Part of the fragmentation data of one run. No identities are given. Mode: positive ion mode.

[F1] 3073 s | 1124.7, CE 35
994.6 8
995.7 7
1037.7 3
1038.7 4
1065.7 87
1066.6 100
1096.7 3
1105.7 20
1106.6 26

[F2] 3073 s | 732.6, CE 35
552.5 9
570.3 100
714.5 4

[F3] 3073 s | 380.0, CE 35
311.9 100

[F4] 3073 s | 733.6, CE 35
339.1 4
379.3 6
388.9 3
423.1 5
445.2 6
453.5 5
477.5 4
497.3 4
547.4 5
553.4 7
570.5 23
571.4 100
602.6 6
603.3 8
612.2 4
622.1 3
645.3 11
647.3 5
665.4 5
688.8 3
715.6 5
716.6 4

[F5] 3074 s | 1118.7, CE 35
558.6 11
569.4 6
572.0 8
614.5 6
654.3 29
683.3 7
765.7 13
892.6 6
896.6 16
910.5 18
919.5 9
928.8 12
948.5 8
961.3 12
962.9 11
991.7 7
999.9 11
1005.6 10
1008.4 17
1060.5 15
1089.8 6
1091.6 100

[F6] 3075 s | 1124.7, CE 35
994.5 4
995.6 8
1065.7 61
1066.6 100
1096.7 4
1105.7 13
1106.7 27

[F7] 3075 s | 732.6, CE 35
552.5 8
570.4 100

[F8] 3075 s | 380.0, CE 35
311.9 100

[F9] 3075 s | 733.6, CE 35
525.0 8
553.5 7
570.4 14
571.4 100
577.6 5
593.2 4
621.5 4
622.3 3
645.2 3
712.8 3
715.3 10

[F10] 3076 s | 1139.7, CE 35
1010.5 5
1053.5 3
1081.0 10
1081.6 100
1111.7 3
1121.6 39

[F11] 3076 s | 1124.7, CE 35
994.6 6
995.6 8
1038.7 4
1065.8 78
1066.7 100
1096.6 4
1105.7 14
1106.7 28

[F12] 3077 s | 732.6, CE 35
552.5 9
570.4 100
714.6 3
